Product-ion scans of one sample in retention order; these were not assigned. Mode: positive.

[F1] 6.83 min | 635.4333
strong (>30%): 635.4351
medium (5-30%): 289.9690 339.1845 339.3013 373.2634 436.2191 633.3814
weak (<5%): 221.9580 281.1295 340.1913 351.1414 366.1680 390.2389 422.9308 495.0808 536.2646 563.3837 573.0097 579.2134 612.3497 633.3347 633.4575

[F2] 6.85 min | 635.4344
strong (>30%): 635.4345
medium (5-30%): 260.8511 315.1751 317.1989 325.1715 328.1670 339.2089 340.1805 351.1638 468.1388 537.3094 548.1234 596.2227 597.0925 610.7109 622.1919 633.2657 633.3588
weak (<5%): 334.7701 377.1762 526.8537 577.3499

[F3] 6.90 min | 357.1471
strong (>30%): 357.1430
medium (5-30%): 146.9942 147.0840 161.0567 164.1418 191.9997 218.9962 231.0430 235.0501 244.0942 260.9574 271.0742 283.0658 289.0555 299.1564 300.0832 303.9764 307.1259 311.9523 331.2253 342.8989 354.2517

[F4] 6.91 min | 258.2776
strong (>30%): 258.2781
weak (<5%): 130.9938 152.0100 155.9705 156.0356 157.0301 159.0010 163.0736 164.0039 165.0383 193.1180 199.0578 204.9917 211.0671 226.2582 233.1911 234.1585 234.9171 240.2573

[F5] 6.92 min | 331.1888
strong (>30%): 331.1932
medium (5-30%): 149.0536 177.1594 202.1039 207.1413 239.2380 262.1187 285.1974 286.8549 291.1739 300.0552 329.2108

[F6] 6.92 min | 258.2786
strong (>30%): 258.2777
medium (5-30%): 174.0504
weak (<5%): 126.0467 145.0234 161.0961 165.0767 169.0548 170.1903 179.1376 185.0763 193.1381 201.0165 203.1710 227.9191 237.0262 237.1845 240.2658 241.1925 243.1539 251.2362 253.0953

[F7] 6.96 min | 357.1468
strong (>30%): 357.1484
medium (5-30%): 123.0438 147.1212 154.9293 191.0811 219.9415 221.1237 240.9819 263.0640 279.0634 298.0953 301.9902 314.1802 319.0560 326.6505 329.0729 331.0041 332.0621 336.9456 341.1460 347.1531 355.1537

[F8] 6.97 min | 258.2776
strong (>30%): 258.2798
medium (5-30%): 155.0375 216.9970 223.0666
weak (<5%): 217.9889 221.1175 241.2111

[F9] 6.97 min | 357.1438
strong (>30%): 357.1464
medium (5-30%): 91.0509 102.0936 117.0698 131.0764 173.0101 177.0519 208.1422 227.0902 248.2296 251.1955 274.1431 285.3476 292.1167 334.0619 348.1646 355.1060 355.1552 355.2453
weak (<5%): 137.1313 173.0375 179.0622

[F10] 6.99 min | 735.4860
strong (>30%): 735.4870
medium (5-30%): 194.8954 281.1668 365.2147 397.0025 401.2365 507.9902 571.0451 659.2169 733.4753
weak (<5%): 220.9310 265.0768 321.8614 357.1591 391.0811 396.1335 408.1186 556.3708 572.9648 579.2254 662.0652 665.4241

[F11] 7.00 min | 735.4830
strong (>30%): 735.4896
medium (5-30%): 227.0071 350.8777 733.4908
weak (<5%): 305.1314 369.2244 404.1358 409.9523 413.0371 418.9753 517.3062 586.8820 623.2006 635.1769 657.4180 675.4425 684.9610 688.5590 698.3112 710.0408 732.5490 733.4102

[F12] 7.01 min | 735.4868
strong (>30%): 735.4843
medium (5-30%): 733.4619
weak (<5%): 159.1187 175.1230 212.1434 291.2109 326.9014 334.1190 377.1111 386.9414 450.1735 467.1181 477.2041 492.6020 503.7883 525.3564 546.4370 561.0529 588.1836 597.5455 653.6166 725.3645

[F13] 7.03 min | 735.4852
strong (>30%): 735.4876
medium (5-30%): 733.4766
weak (<5%): 142.0340 277.0898 318.9614 319.1997 369.1508 422.2658 443.0980 454.9558 466.4910 475.1706 476.9137 556.4489 569.1299 587.6721 612.2624 621.7684 646.1313 731.9436 732.5334 733.5481

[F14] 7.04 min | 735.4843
strong (>30%): 735.4861
medium (5-30%): 733.4682
weak (<5%): 145.0954 175.1297 266.9239 349.2737 350.2589 397.0738 401.1579 419.1920 419.2442 431.0572 447.1402 578.1242 607.2585 619.3875 629.1722 669.3142 672.5538 678.4308 701.3899 705.2850

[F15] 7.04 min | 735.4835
strong (>30%): 735.4861
medium (5-30%): 733.4701
weak (<5%): 165.0552 193.0499 234.1931 245.1036 266.9326 320.9027 349.2527 349.2742 367.1827 387.2374 393.0277 413.2007 475.3348 477.3065 503.3204 560.9130 614.7651 646.1664 679.5774 732.5470

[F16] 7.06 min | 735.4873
strong (>30%): 735.4880
weak (<5%): 107.0826 147.1162 159.1000 163.0549 232.8868 233.0188 240.9700 304.0555 332.2114 367.8270 461.2522 471.3318 528.8170 563.0436 566.9811 579.2745 616.0314 705.3002 730.3674 732.5460 733.4997

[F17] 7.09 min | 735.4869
strong (>30%): 735.4844
medium (5-30%): 107.0873 195.0417 475.3059 503.0427 733.4793
weak (<5%): 94.0734 101.0960 149.1358 165.0210 171.0742 229.0430 279.1863 350.1827 361.0263 492.2588 517.0882 546.9587 565.5420 643.5676 707.4478 732.4512

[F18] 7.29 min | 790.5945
strong (>30%): 117.0901 133.0854 393.1638
medium (5-30%): 95.0478 159.1005 179.0500 202.1083 212.9635 287.1814 298.0898 330.9115 407.3123 430.8436 483.8893 503.2908 514.1854 549.0664 567.0764 652.3081 683.7341 697.0269 750.4844

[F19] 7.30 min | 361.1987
strong (>30%): 361.1991
weak (<5%): 108.1005 117.0906 168.0084 184.8771 185.1349 191.1136 193.0511 195.1483 223.1346 266.1715 276.1404 280.3048 282.9801 288.0829 298.2372 299.1071 309.1541 313.0397 314.0844 321.2429 359.2166

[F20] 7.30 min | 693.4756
strong (>30%): 693.4731
medium (5-30%): 119.0957 171.1077 261.1880 261.9501 373.0257 467.2114 486.1658 547.3738 577.3901 638.0250 657.0294 689.5247 691.4634 691.5179
weak (<5%): 343.0814 399.1546 537.1259 586.0884 588.2257 607.8069 685.7362

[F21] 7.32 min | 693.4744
strong (>30%): 693.4700
medium (5-30%): 312.9971 385.1840 387.8704 405.0012 420.1441 437.0719 528.6721 547.3578 595.1782 690.5277 691.4551
weak (<5%): 119.0860 247.1937 294.0085 408.2973 478.6774 531.9924 634.4171 649.4105 691.3575

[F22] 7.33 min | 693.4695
strong (>30%): 693.4771
medium (5-30%): 691.4371 691.4665
weak (<5%): 258.1838 298.2136 342.1094 350.2434 377.8448 393.0918 412.0056 423.2823 459.6841 507.1849 515.1469 525.8616 541.3908 557.7980 594.8546 597.1784 617.3050 662.6222 685.9431

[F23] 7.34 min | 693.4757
strong (>30%): 693.4763
medium (5-30%): 691.4744
weak (<5%): 117.0683 140.9970 155.0952 244.0306 263.0941 291.1872 352.1126 361.1313 385.1733 467.4721 530.3622 530.9306 531.3771 548.0107 571.2476 611.6794 613.4083 655.4412 657.4941 670.1243

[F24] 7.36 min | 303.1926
strong (>30%): 81.0650 91.0540 140.9925 149.0549 149.0967 159.1135 171.1243 175.1522 180.0932 194.0193 201.0041 202.1038 221.2290 237.1100 241.1473 253.1201 255.2354 265.0556 279.1585 292.0110 301.0947 301.1695

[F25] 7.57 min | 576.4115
strong (>30%): 89.0599 177.1129 233.1864 277.2184 559.3795 576.4160
medium (5-30%): 133.0815 147.0825 150.0685 163.1151 165.0886 171.0586 211.1353 221.1323 259.2058 278.0876 285.1072 321.2217 447.2705 475.6530 538.2875 560.3896

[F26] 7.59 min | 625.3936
strong (>30%): 625.3895
medium (5-30%): 87.0769 145.1223 208.8608 211.1521 214.1169 227.0212 288.1447 319.9600 334.1376 350.1818 351.2568 353.0085 356.1805 374.0425 430.0917 544.9542 589.4502 622.0350 623.0311 623.2546 623.4402

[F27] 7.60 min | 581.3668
strong (>30%): 581.3700
medium (5-30%): 115.0725 117.0776 127.0307 141.0574 159.0058 159.1360 230.0958 234.1795 244.9679 265.2339 287.3097 301.0725 312.1957 349.2747 390.9539 454.2648 460.0988 464.9381 518.7288 521.0390 545.8511

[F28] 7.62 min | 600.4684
strong (>30%): 117.0887
medium (5-30%): 101.0610 115.0499 175.1318 193.0188 218.9783 234.1880 263.0584 281.1210 288.1274 291.9608 293.2292 345.2019 352.9288 369.0425 373.1646 385.1136 512.2119 531.7295 539.2504 569.0042 598.3406

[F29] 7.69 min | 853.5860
strong (>30%): 853.5873
medium (5-30%): 807.9983
weak (<5%): 96.0742 179.1083 191.1430 232.1503 299.2390 326.9752 349.2521 366.2325 455.1589 471.9447 515.3112 522.4470 523.1425 689.2877 720.2859 761.1960 809.0364 849.5261 849.6389 850.6427

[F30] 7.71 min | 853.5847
strong (>30%): 853.5862
medium (5-30%): 566.6078 807.9882 808.0475 850.6213
weak (<5%): 121.0990 147.1070 258.0791 270.1093 289.9504 344.9663 346.9111 361.0975 371.1599 384.1619 428.0333 479.0425 505.3889 533.0268 767.5677 831.3247 851.4145

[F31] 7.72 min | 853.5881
strong (>30%): 853.5908
medium (5-30%): 808.0068
weak (<5%): 272.1503 300.9425 329.9876 348.2536 408.3189 410.9853 499.9055 516.3425 589.2571 681.0080 701.3987 707.5901 731.3525 738.5062 745.6382 760.7764 797.2102 849.6245 849.6745 850.6597

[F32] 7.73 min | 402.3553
strong (>30%): 283.2628 402.3607
medium (5-30%): 117.0889 154.0070 271.1584 282.1074 313.2936 361.1843 361.2287
weak (<5%): 109.0440 109.0980 111.1181 135.0409 137.0923 157.0993 165.0896 247.0605 273.1579 311.0288 313.1986 361.2563 380.9122

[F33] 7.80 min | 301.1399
strong (>30%): 301.1412
medium (5-30%): 86.0949 139.1111 153.0866 181.1158 185.1226 186.0992 209.0518 217.1568 226.0719 226.8748 229.0738 235.0618 242.1452 247.1734 253.1884 272.2552 276.1195 279.1386 285.0033 298.3551 299.0124

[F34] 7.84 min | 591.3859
strong (>30%): 153.0872 313.2336
medium (5-30%): 110.9979 154.0875 171.0987 183.1354 211.1246 225.1722 239.1287 239.1674 275.1807 301.1284 305.1737 314.2377 317.1971 339.1504 418.1507 436.7290 438.1570 517.1338 542.0052 587.2727

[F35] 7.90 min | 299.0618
strong (>30%): 299.0614
medium (5-30%): 149.0236 153.0876 267.9916 281.0559 283.0304
weak (<5%): 91.0447 109.1015 113.0907 153.0597 158.9845 181.1261 186.0242 206.1291 251.1037 266.0334 266.9637 266.9999 275.1766 275.9190 282.0482 285.0221

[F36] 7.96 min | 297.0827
strong (>30%): 266.9978 281.0475 283.0289
medium (5-30%): 92.0570 117.9941 174.9798 176.9743 189.0245 211.0052 212.0026 225.0406 229.0032 233.9838 238.0502 248.9807 265.0253 268.0022 269.9508 273.1032 284.0375 285.0092 285.0295

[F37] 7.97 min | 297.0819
strong (>30%): 225.0439 266.9979 281.0450 283.0304
medium (5-30%): 133.1033 194.9966 207.0354 210.9891 223.0222 227.0262 229.0040 229.0223 239.9764 248.9928 265.0244 267.9995 268.9947 269.9919 282.0476 284.0325 285.0230 285.0494

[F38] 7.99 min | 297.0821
strong (>30%): 225.0403 265.0180 266.9962 281.0525 282.0509 283.0317
medium (5-30%): 95.0879 153.1264 169.1236 196.9825 203.0010 205.0094 224.0227 227.0236 232.9087 267.0305 267.9991 275.2686 280.1626 280.8432 284.0412 286.3091

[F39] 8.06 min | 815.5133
strong (>30%): 815.5148
medium (5-30%): 247.2097 729.3965 811.5661
weak (<5%): 116.0735 134.0702 147.0739 148.9982 215.0843 243.1249 273.1329 288.1444 321.9806 407.3007 463.2498 501.2331 523.2613 549.1137 598.1534 729.3209 769.4015 812.5872

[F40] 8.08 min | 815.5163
strong (>30%): 815.5173
medium (5-30%): 729.4096 812.5766
weak (<5%): 133.0844 183.0946 218.9883 223.1515 243.1340 273.1137 291.2334 293.2419 375.1960 396.2238 479.1492 512.7756 523.2631 604.8085 728.5270 730.4178 731.3910 732.3927 744.4114

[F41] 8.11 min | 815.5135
strong (>30%): 815.5193
weak (<5%): 91.0558 97.0978 101.0546 177.0582 185.0770 192.1074 302.8062 312.1021 349.8889 370.1096 463.2639 484.7390 520.1891 534.0692 537.8429 578.1930 641.0320 729.4116 742.5255 811.5344 811.6664

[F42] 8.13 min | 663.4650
strong (>30%): 663.4658
medium (5-30%): 133.0860 175.0963 177.1060 291.2222 335.2550 661.4504
weak (<5%): 121.0720 131.0702 147.0773 179.1328 206.9419 211.1309 289.2084 292.2389 337.2020 400.0235 400.1459 423.2765 485.2873 555.9659 614.2631

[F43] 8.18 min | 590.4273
strong (>30%): 133.0816 573.3948 590.4321
medium (5-30%): 147.0765 165.0893 177.1126 221.1330 245.1019 248.2100 291.2236 315.1603 330.9527 336.2592 343.0996 359.2019 373.0035 459.2705 464.5665 546.3631 573.3564 575.4057 585.9895

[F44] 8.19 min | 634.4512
strong (>30%): 89.0594 133.0862 291.2318 617.4005
medium (5-30%): 87.0458 216.0274 243.0562 281.1016 289.1088 289.2159 304.9315 317.2692 343.0687 393.0137 404.2297 432.1846 435.6980 476.2347 503.0119 558.1830 573.3666 618.4243

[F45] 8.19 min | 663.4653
strong (>30%): 663.4641
medium (5-30%): 267.0890 395.1733 627.8230 661.4507
weak (<5%): 89.0592 160.9776 177.0501 221.1536 247.2103 335.0478 341.1230 375.2560 393.1354 429.2622 449.2370 450.2137 462.1451 470.2014 569.2174 584.3432 657.3796

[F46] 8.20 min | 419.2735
strong (>30%): 419.2755
medium (5-30%): 93.0691 98.9836 106.0357 155.0103 183.0376 253.1870 260.9295 315.8970 351.8623 370.1592 416.7799 417.3004
weak (<5%): 322.2068 357.2172 360.3848 388.8774 394.6858 414.9540

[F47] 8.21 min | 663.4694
strong (>30%): 663.4690
medium (5-30%): 87.0377 89.0604 133.0794 175.1360 177.1145 206.0529 266.1678 277.0031 278.1266 317.2308 328.2751 361.1700 409.8111 410.0503 424.2791 450.1286 509.2801 573.9966 647.4736 660.4360 661.4633

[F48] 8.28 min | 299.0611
strong (>30%): 299.0603
medium (5-30%): 109.0981 137.0929 163.1169 211.0403 216.9664 219.0236 220.8999 224.0369 225.1159 232.9015 239.0282 242.9500 256.1125 265.0066 277.0734 281.0476 281.3112 282.0404 283.0386 284.9938 293.1714

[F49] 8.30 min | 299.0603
strong (>30%): 299.0618
medium (5-30%): 79.0542 130.9966 131.0998 148.8983 153.0905 161.1343 193.0992 194.0883 199.1494 213.2039 221.1602 223.0248 240.1671 245.8849 263.2413 267.0128 270.8236 278.8890 281.0504 288.0419 297.2436

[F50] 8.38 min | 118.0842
strong (>30%): 118.0873
medium (5-30%): 94.9450

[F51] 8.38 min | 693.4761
strong (>30%): 693.4757
weak (<5%): 178.1084 192.8820 253.0771 271.0762 286.8116 304.0165 317.1338 334.2072 358.9491 437.1490 442.1065 461.2597 483.2244 505.2956 601.3432 639.4056 649.4471 651.9305 671.4808 690.5430 691.3267

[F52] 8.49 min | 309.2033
strong (>30%): 309.2038
medium (5-30%): 176.0301 218.8626 268.2000 268.2968 276.8776 307.1846

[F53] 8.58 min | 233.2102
strong (>30%): 85.0643
medium (5-30%): 87.0785 103.0773 105.0863 121.0842 133.9685 148.0847 176.9694 178.1525 207.1119
weak (<5%): 143.1378

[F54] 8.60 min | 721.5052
strong (>30%): 721.5048
weak (<5%): 123.0208 183.0428 239.1354 261.2206 269.1759 281.0621 329.1922 383.1623 384.9027 429.2495 526.1061 552.1548 566.9576 612.0052 660.3245 665.0546 680.7974 718.5192 718.5807 719.4429 719.5031

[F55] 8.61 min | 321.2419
strong (>30%): 321.2415
medium (5-30%): 80.9443 81.0305 82.0741 123.1104 203.9871 207.0531 223.0730 224.9420 257.0203 257.9415 262.9206 275.9440 299.9625 301.1974 305.1748 305.2580 308.1339 313.2842 313.9121 317.2373 319.2364

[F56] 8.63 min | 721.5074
strong (>30%): 721.5064
weak (<5%): 99.0774 301.1809 309.9051 313.2684 326.9954 448.7804 461.0511 467.1859 495.2521 519.2607 578.2988 588.9644 617.1038 634.3763 650.2009 654.4584 717.5456 718.3755 718.5446 719.4219 719.5818

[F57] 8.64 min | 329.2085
strong (>30%): 183.0393 329.2083
medium (5-30%): 99.0362 121.0925 142.0988 154.0913 166.9483 170.0671 187.0556 187.9900 238.0104 238.1544 249.1252 257.1568 265.0891 270.8890 275.0180 276.0949 298.3450 298.7360 313.1217 318.1122

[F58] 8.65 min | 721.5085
strong (>30%): 721.5059
medium (5-30%): 408.3337 454.8128 719.4951
weak (<5%): 237.1643 255.2181 289.1798 324.8593 325.1305 341.1385 358.9554 431.3052 499.1216 509.2543 541.7913 579.2429 611.0872 623.2914 636.6725 672.0966 679.1209 700.2913

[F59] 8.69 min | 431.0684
strong (>30%): 344.9742 415.0391 416.0350
medium (5-30%): 91.0537 114.0733 153.0507 183.0390 183.0803 262.1877 327.9687 331.7643 333.1844 345.9731 346.9775 357.1944 388.2136 401.0014 405.2159 417.0303 418.0264 420.2957 421.2584

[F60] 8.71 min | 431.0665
strong (>30%): 344.9806 415.0394 416.0403 417.0298
medium (5-30%): 91.0406 141.0887 155.1083 172.9946 175.1320 200.0276 234.0922 252.0714 326.9800 341.7241 345.9857 353.1513 405.7204 420.0323 421.2506 422.2287 429.2230 429.2563

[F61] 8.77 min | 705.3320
strong (>30%): 608.2625 609.2737
medium (5-30%): 196.1046 197.1018 199.0875 218.1014 237.1124 251.1052 251.1975 344.1541 415.1554 433.1989 447.2173 459.2126 475.2158 476.2438 487.2145 504.2091 523.2003 535.2359 536.2408 549.2447

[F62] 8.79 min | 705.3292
strong (>30%): 447.2144 608.2629 609.2757
medium (5-30%): 160.1092 177.0265 188.0239 252.1257 275.0611 329.1523 341.1742 417.1553 445.1564 448.2275 475.1850 475.2215 476.2018 477.2245 503.2085 535.2294 538.2499 549.2449 609.2291

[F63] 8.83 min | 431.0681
strong (>30%): 311.2954 344.9745 415.0338 416.0341 417.0383
medium (5-30%): 91.0548 173.0546 181.1211 312.2926 326.9717 345.9804 347.9551 363.9747 418.0444 428.3032 429.3027 431.0634
weak (<5%): 86.0362 93.0363 175.1443 257.1020 296.0724

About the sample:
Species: Citrus sinensis
MS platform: maXis 4G
Study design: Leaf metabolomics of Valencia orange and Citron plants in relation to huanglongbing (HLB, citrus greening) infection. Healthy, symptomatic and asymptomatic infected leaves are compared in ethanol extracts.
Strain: Valencia orange
Extract: ethanol
Material: leaf
Project: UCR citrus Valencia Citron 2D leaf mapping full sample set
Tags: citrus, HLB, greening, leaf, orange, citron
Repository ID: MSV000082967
